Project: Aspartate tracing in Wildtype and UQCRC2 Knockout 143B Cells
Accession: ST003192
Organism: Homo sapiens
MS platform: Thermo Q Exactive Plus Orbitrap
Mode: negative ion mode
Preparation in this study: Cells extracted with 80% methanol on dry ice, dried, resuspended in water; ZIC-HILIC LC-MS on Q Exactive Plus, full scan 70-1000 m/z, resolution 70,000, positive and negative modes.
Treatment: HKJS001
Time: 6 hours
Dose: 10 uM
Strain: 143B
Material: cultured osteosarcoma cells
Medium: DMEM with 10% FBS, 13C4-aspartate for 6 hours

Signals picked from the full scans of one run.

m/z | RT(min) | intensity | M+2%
133.013 | 10.00 | 2.8e7 | 2
96.968 | 10.00 | 1.0e7 | -
93.033 | 10.00 | 3.3e6 | -
119.016 | 10.00 | 5.2e5 | -
71.012 | 10.00 | 3.4e5 | -
116.070 | 10.00 | 3.3e5 | -
136.023 | 10.03 | 3.8e5 | -
143.070 | 10.03 | 3.3e5 | -
101.023 | 10.03 | 2.7e5 | -
121.039 | 10.05 | 3.1e5 | -
107.035 | 10.05 | 2.8e5 | -
189.003 | 10.05 | 2.5e5 | -
78.958 | 10.07 | 5.5e6 | -
505.988 | 10.07 | 2.7e6 | -
129.091 | 10.07 | 1.7e6 | -
130.086 | 10.07 | 6.3e5 | -
527.956 | 10.07 | 2.8e5 | 17
179.055 | 10.10 | 2.2e6 | 1
143.106 | 10.12 | 1.3e6 | -
184.000 | 10.15 | 1.0e6 | -
254.913 | 10.15 | 7.5e5 | -
236.902 | 10.15 | 7.4e5 | -
325.184 | 10.15 | 4.7e5 | 5
161.044 | 10.15 | 3.1e5 | -
402.994 | 10.15 | 4.0e5 | -
311.168 | 10.15 | 3.9e5 | 5
196.894 | 10.17 | 1.3e6 | -
178.883 | 10.17 | 6.2e5 | -
123.901 | 10.17 | 2.7e5 | -
565.047 | 10.18 | 7.6e6 | 6
568.057 | 10.20 | 8.8e5 | 5
130.086 | 10.22 | 5.8e5 | -
189.051 | 10.29 | 4.4e5 | -
166.053 | 10.32 | 4.6e5 | -
184.985 | 10.34 | 2.6e5 | -
143.106 | 10.37 | 1.2e6 | -
128.034 | 10.39 | 6.5e5 | -
425.080 | 10.39 | 2.5e5 | 9
94.979 | 10.41 | 1.0e6 | -
132.029 | 10.41 | 3.7e5 | -
129.054 | 10.41 | 3.1e5 | -
91.021 | 10.41 | 2.8e5 | -
285.072 | 10.42 | 9.9e5 | 2
303.083 | 10.44 | 1.6e6 | 2
259.022 | 10.44 | 5.0e5 | -
401.060 | 10.44 | 3.3e5 | 4
175.035 | 10.46 | 3.3e5 | -
129.091 | 10.51 | 1.7e6 | -
275.088 | 10.51 | 4.0e5 | 2
132.029 | 10.51 | 3.9e5 | -
106.040 | 10.54 | 4.7e5 | -
116.927 | 10.56 | 8.4e5 | -
130.086 | 10.56 | 7.0e5 | -
76.969 | 10.56 | 3.9e5 | -
116.070 | 10.56 | 3.6e5 | -
143.106 | 10.58 | 1.3e6 | -
94.979 | 10.58 | 1.0e6 | -
123.044 | 10.58 | 9.6e5 | -
241.011 | 10.58 | 2.8e5 | -
174.946 | 10.63 | 4.1e5 | -
166.053 | 10.66 | 5.7e5 | -
149.008 | 10.71 | 2.9e5 | -
91.021 | 10.71 | 2.9e5 | -
129.054 | 10.76 | 3.0e5 | -
94.979 | 10.78 | 1.1e6 | -
130.086 | 10.78 | 6.9e5 | -
611.144 | 10.85 | 2.4e6 | 10
123.901 | 10.85 | 2.7e5 | -
305.068 | 10.85 | 2.6e5 | -
667.064 | 10.86 | 2.6e5 | 49
89.023 | 10.88 | 3.7e5 | -
121.028 | 10.90 | 1.0e6 | -
106.040 | 10.93 | 5.5e5 | -
121.039 | 10.93 | 2.9e5 | -
101.023 | 10.93 | 2.5e5 | -
91.021 | 10.95 | 2.8e5 | -
261.072 | 10.98 | 3.2e5 | -
89.023 | 11.00 | 3.7e5 | -
106.040 | 11.05 | 1.1e6 | -
109.039 | 11.05 | 2.8e5 | -
132.055 | 11.05 | 2.5e5 | -
247.057 | 11.07 | 5.1e5 | -
229.046 | 11.07 | 4.1e5 | -
129.054 | 11.12 | 3.1e5 | -
93.033 | 11.14 | 3.2e6 | -
129.091 | 11.14 | 1.8e6 | -
143.106 | 11.14 | 1.3e6 | -
78.958 | 11.14 | 1.1e6 | -
123.044 | 11.14 | 9.9e5 | -
482.961 | 11.14 | 5.8e5 | 5
107.035 | 11.14 | 4.1e5 | -
94.979 | 11.17 | 1.1e6 | -
76.969 | 11.17 | 4.3e5 | -
121.028 | 11.19 | 9.2e5 | -
128.034 | 11.19 | 4.6e5 | -
129.018 | 11.19 | 4.4e5 | -
143.070 | 11.19 | 3.5e5 | -
121.039 | 11.19 | 3.1e5 | -
96.959 | 11.24 | 2.0e6 | -
89.023 | 11.24 | 3.6e5 | -
338.988 | 11.27 | 1.0e6 | -
173.008 | 11.29 | 8.4e5 | -
129.018 | 11.31 | 7.0e5 | -
107.035 | 11.31 | 2.8e5 | -
143.106 | 11.34 | 1.2e6 | -
111.007 | 11.34 | 8.3e5 | -
85.028 | 11.34 | 3.4e5 | -
191.019 | 11.39 | 5.3e6 | 1
195.032 | 11.39 | 5.9e5 | -
121.039 | 11.39 | 3.0e5 | -
143.106 | 11.41 | 1.2e6 | -
121.028 | 11.41 | 9.1e5 | -
130.086 | 11.41 | 6.4e5 | -
129.054 | 11.41 | 2.9e5 | -
175.024 | 11.44 | 4.0e5 | -
94.979 | 11.48 | 1.1e6 | -
123.044 | 11.48 | 8.8e5 | -
96.968 | 11.51 | 1.0e6 | -
106.040 | 11.56 | 1.1e6 | -
132.055 | 11.56 | 2.7e5 | -
123.044 | 11.58 | 9.9e5 | -
143.106 | 11.61 | 1.2e6 | -
121.028 | 11.61 | 8.8e5 | -
89.023 | 11.61 | 4.1e5 | -
91.021 | 11.61 | 2.8e5 | -
116.927 | 11.65 | 2.7e6 | -
129.091 | 11.65 | 1.7e6 | -
106.040 | 11.65 | 1.0e6 | -
130.086 | 11.65 | 6.5e5 | -
107.035 | 11.65 | 4.4e5 | -
76.969 | 11.65 | 4.1e5 | -
123.044 | 11.68 | 9.8e5 | -
143.070 | 11.68 | 3.5e5 | -
121.039 | 11.68 | 3.1e5 | -
128.034 | 11.70 | 5.1e5 | -
89.023 | 11.73 | 3.3e5 | -
130.086 | 11.80 | 5.6e5 | -
143.070 | 11.80 | 3.2e5 | -
117.018 | 11.83 | 9.0e5 | -
166.053 | 11.85 | 7.1e5 | -
91.021 | 11.85 | 2.6e5 | -
89.023 | 11.90 | 3.1e5 | -
130.086 | 11.92 | 5.8e5 | -
106.040 | 11.95 | 7.0e5 | -
128.034 | 11.95 | 4.5e5 | -
129.054 | 11.95 | 2.9e5 | -
93.033 | 11.97 | 3.1e6 | -
78.958 | 11.97 | 7.7e5 | -
76.969 | 11.97 | 4.1e5 | -
89.023 | 11.97 | 3.3e5 | -
143.106 | 12.00 | 1.3e6 | -
121.028 | 12.00 | 9.4e5 | -
96.968 | 12.00 | 8.2e5 | -
121.039 | 12.00 | 2.8e5 | -
91.021 | 12.00 | 2.6e5 | -
94.979 | 12.04 | 1.1e6 | -
76.969 | 12.04 | 4.1e5 | -
128.034 | 12.07 | 4.3e5 | -
143.070 | 12.07 | 3.0e5 | -
96.968 | 12.21 | 7.3e5 | -
76.969 | 12.21 | 4.2e5 | -
128.034 | 12.26 | 4.4e5 | -
130.086 | 12.29 | 5.1e5 | -
121.039 | 12.29 | 2.7e5 | -
78.958 | 12.31 | 6.2e5 | -
76.969 | 12.31 | 4.2e5 | -
89.023 | 12.31 | 3.5e5 | -
91.021 | 12.31 | 2.7e5 | -
96.968 | 12.36 | 6.7e5 | -
143.070 | 12.36 | 3.0e5 | -
130.086 | 12.38 | 5.5e5 | -
128.034 | 12.38 | 4.6e5 | -
129.054 | 12.38 | 2.7e5 | -
76.969 | 12.41 | 4.3e5 | -
240.870 | 12.46 | 3.9e5 | -
121.039 | 12.46 | 3.2e5 | -
89.023 | 12.46 | 3.0e5 | -
238.869 | 12.46 | 2.6e5 | -
94.979 | 12.48 | 1.2e6 | -
117.927 | 12.48 | 4.9e5 | -
166.053 | 12.51 | 7.8e5 | -
76.969 | 12.51 | 4.5e5 | -
145.097 | 12.51 | 4.3e5 | -
237.871 | 12.51 | 2.5e5 | -
123.044 | 12.58 | 9.2e5 | -
91.021 | 12.58 | 2.7e5 | -
96.968 | 12.60 | 5.9e5 | -
145.097 | 12.63 | 4.5e5 | -
128.034 | 12.68 | 4.7e5 | -
89.023 | 12.68 | 3.2e5 | -
76.968 | 12.70 | 4.0e5 | -
143.070 | 12.70 | 3.0e5 | -
320.062 | 12.77 | 2.3e6 | 3
302.051 | 12.77 | 1.8e6 | -
240.051 | 12.77 | 5.6e5 | -
96.968 | 12.77 | 5.6e5 | -
121.039 | 12.77 | 2.8e5 | -
419.987 | 12.78 | 4.9e5 | 5
129.054 | 12.82 | 2.9e5 | -
342.044 | 12.82 | 2.6e5 | -
94.979 | 12.85 | 1.0e6 | -
94.979 | 12.92 | 1.1e6 | -
76.969 | 12.99 | 4.3e5 | -
129.054 | 12.99 | 2.6e5 | -
106.040 | 13.02 | 6.5e5 | -
96.968 | 13.02 | 5.4e5 | -
107.035 | 13.02 | 2.6e5 | -
121.028 | 13.04 | 8.8e5 | -
116.927 | 13.09 | 4.0e6 | -
143.106 | 13.11 | 1.1e6 | -
129.091 | 13.14 | 1.7e6 | -
101.023 | 13.14 | 2.6e5 | -
93.033 | 13.16 | 2.9e6 | -
94.979 | 13.16 | 1.2e6 | -
107.035 | 13.16 | 3.8e5 | -
91.021 | 13.16 | 2.7e5 | -
106.040 | 13.18 | 1.6e6 | -
109.039 | 13.18 | 5.0e5 | -
128.034 | 13.18 | 4.4e5 | -
76.969 | 13.18 | 4.3e5 | -
132.055 | 13.18 | 4.2e5 | -
131.081 | 13.18 | 3.2e5 | -
129.054 | 13.18 | 3.0e5 | -
83.024 | 13.18 | 2.8e5 | -
145.051 | 13.18 | 2.7e5 | -
173.103 | 13.21 | 7.7e5 | -
153.066 | 13.21 | 3.4e5 | -
116.070 | 13.21 | 2.5e5 | -
76.969 | 13.23 | 3.7e5 | -
143.106 | 13.28 | 1.2e6 | -
94.979 | 13.28 | 1.1e6 | -
130.086 | 13.28 | 5.3e5 | -
106.040 | 13.31 | 7.0e5 | -
130.086 | 13.38 | 4.8e5 | -
76.969 | 13.38 | 3.9e5 | -
129.091 | 13.40 | 1.7e6 | -
94.979 | 13.43 | 1.1e6 | -
128.034 | 13.45 | 4.3e5 | -
94.979 | 13.50 | 1.0e6 | -
89.023 | 13.52 | 2.9e5 | -
143.106 | 13.55 | 1.2e6 | -
123.044 | 13.55 | 9.5e5 | -
106.040 | 13.55 | 9.4e5 | -
121.028 | 13.55 | 8.7e5 | -
130.086 | 13.55 | 4.5e5 | -
91.021 | 13.60 | 2.6e5 | -
89.023 | 13.65 | 3.3e5 | -
130.086 | 13.67 | 5.6e5 | -
109.039 | 13.67 | 3.0e5 | -
96.968 | 13.69 | 4.2e5 | -
117.927 | 13.72 | 5.2e5 | -
78.958 | 13.72 | 4.0e5 | -
129.054 | 13.74 | 3.0e5 | -
128.034 | 13.82 | 4.0e5 | -
89.023 | 13.82 | 3.3e5 | -
123.044 | 13.89 | 9.8e5 | -
106.040 | 13.89 | 4.4e5 | -
76.969 | 13.89 | 4.1e5 | -
143.106 | 13.91 | 1.2e6 | -
129.091 | 13.94 | 1.7e6 | -
130.086 | 13.94 | 5.1e5 | -
93.033 | 13.96 | 2.9e6 | -
94.979 | 13.96 | 1.1e6 | -
117.927 | 13.96 | 5.0e5 | -
89.023 | 13.96 | 3.4e5 | -
123.044 | 14.01 | 9.7e5 | -
121.028 | 14.01 | 9.3e5 | -
130.086 | 14.01 | 4.8e5 | -
128.034 | 14.01 | 4.3e5 | -
106.040 | 14.03 | 6.3e5 | -
123.044 | 14.11 | 9.3e5 | -
130.086 | 14.16 | 4.3e5 | -
76.969 | 14.18 | 4.4e5 | -
91.021 | 14.18 | 2.8e5 | -
89.023 | 14.33 | 3.4e5 | -
106.040 | 14.35 | 7.1e5 | -
76.968 | 14.35 | 3.7e5 | -
129.054 | 14.35 | 3.0e5 | -
76.968 | 14.42 | 3.8e5 | -
123.044 | 14.45 | 9.5e5 | -
96.968 | 14.45 | 3.7e5 | -
121.028 | 14.47 | 9.1e5 | -
143.106 | 14.50 | 1.3e6 | -
130.086 | 14.50 | 5.3e5 | -
101.023 | 14.50 | 2.5e5 | -
106.040 | 14.52 | 1.0e6 | -
128.034 | 14.52 | 4.1e5 | -
143.070 | 14.52 | 3.4e5 | -
129.091 | 14.62 | 1.7e6 | -
94.979 | 14.62 | 1.1e6 | -
123.044 | 14.62 | 9.7e5 | -
129.054 | 14.62 | 2.8e5 | -
93.033 | 14.64 | 2.9e6 | -
166.053 | 14.64 | 9.2e5 | -
117.927 | 14.64 | 6.0e5 | -
115.039 | 14.64 | 2.5e5 | -
109.039 | 14.67 | 3.3e5 | -
89.023 | 14.67 | 3.1e5 | -
106.040 | 14.79 | 1.4e6 | -
121.028 | 14.79 | 9.4e5 | -
107.035 | 14.79 | 5.6e5 | -
128.034 | 14.79 | 4.2e5 | -
132.055 | 14.79 | 3.7e5 | -
121.039 | 14.81 | 3.3e5 | -
117.927 | 14.86 | 5.8e5 | -
76.969 | 14.86 | 3.6e5 | -
128.034 | 14.91 | 3.7e5 | -
107.035 | 14.93 | 4.3e5 | -
132.055 | 14.93 | 2.6e5 | -
91.021 | 14.96 | 2.9e5 | -
76.968 | 14.98 | 3.4e5 | -
94.992 | 15.01 | 2.6e5 | -
128.034 | 15.03 | 3.7e5 | -
89.023 | 15.06 | 3.3e5 | -
106.040 | 15.11 | 1.0e6 | -
93.033 | 15.13 | 2.8e6 | -
107.035 | 15.15 | 4.2e5 | -
106.040 | 15.18 | 1.2e6 | -
117.927 | 15.18 | 5.4e5 | -
109.039 | 15.20 | 4.3e5 | -
143.070 | 15.20 | 3.0e5 | -
128.034 | 15.23 | 3.8e5 | -
123.044 | 15.30 | 9.4e5 | -
117.927 | 15.30 | 5.8e5 | -
130.086 | 15.30 | 3.9e5 | -
91.021 | 15.32 | 2.7e5 | -
94.992 | 15.32 | 2.6e5 | -
106.040 | 15.35 | 1.2e6 | -
132.055 | 15.35 | 3.1e5 | -
107.035 | 15.37 | 4.8e5 | -
91.021 | 15.42 | 2.8e5 | -
76.969 | 15.45 | 3.9e5 | -
83.024 | 15.45 | 2.5e5 | -
94.979 | 15.47 | 1.0e6 | -
121.039 | 15.47 | 3.5e5 | -
78.958 | 15.47 | 2.7e5 | -
143.106 | 15.49 | 1.3e6 | -
123.044 | 15.49 | 9.8e5 | -
91.021 | 15.49 | 2.9e5 | -
94.979 | 15.54 | 1.0e6 | -
121.028 | 15.57 | 9.0e5 | -
76.969 | 15.59 | 3.8e5 | -
106.040 | 15.62 | 9.5e5 | -
117.927 | 15.62 | 6.6e5 | -
130.086 | 15.62 | 4.7e5 | -
134.893 | 15.69 | 2.0e6 | -
146.045 | 15.69 | 8.9e5 | -
136.890 | 15.69 | 6.7e5 | -
133.013 | 15.69 | 6.4e5 | -
128.034 | 15.69 | 5.7e5 | -
145.061 | 15.69 | 5.1e5 | -
78.958 | 15.69 | 5.1e5 | -
191.019 | 15.69 | 4.8e5 | -
129.054 | 15.71 | 3.0e5 | -
93.033 | 15.76 | 2.8e6 | -
94.979 | 15.76 | 1.1e6 | -
121.028 | 15.76 | 9.2e5 | -
128.034 | 15.76 | 4.3e5 | -
143.106 | 15.79 | 1.2e6 | -
143.106 | 15.86 | 1.3e6 | -
76.969 | 15.86 | 3.9e5 | -
129.054 | 15.86 | 3.3e5 | -
91.021 | 15.86 | 3.2e5 | -
130.086 | 15.88 | 4.7e5 | -
94.992 | 15.88 | 3.1e5 | -
106.040 | 15.91 | 9.6e5 | -
123.044 | 15.98 | 1.0e6 | -
130.086 | 15.98 | 5.0e5 | -
143.070 | 16.00 | 3.6e5 | -
76.969 | 16.08 | 4.0e5 | -
94.992 | 16.10 | 3.3e5 | -
106.040 | 16.13 | 1.1e6 | -
94.979 | 16.13 | 1.0e6 | -
121.039 | 16.13 | 3.5e5 | -
91.021 | 16.18 | 3.2e5 | -
130.086 | 16.20 | 5.0e5 | -
94.992 | 16.20 | 3.6e5 | -
143.106 | 16.22 | 1.3e6 | -
123.044 | 16.22 | 1.0e6 | -
128.034 | 16.22 | 4.4e5 | -
109.039 | 16.22 | 3.2e5 | -
106.040 | 16.25 | 1.1e6 | -
130.086 | 16.27 | 4.4e5 | -
76.969 | 16.27 | 3.7e5 | -
94.979 | 16.30 | 9.9e5 | -
89.023 | 16.30 | 3.0e5 | -
94.992 | 16.37 | 3.9e5 | -
123.044 | 16.39 | 9.8e5 | -
130.086 | 16.39 | 3.9e5 | -
106.040 | 16.42 | 1.6e6 | -
121.028 | 16.42 | 9.4e5 | -
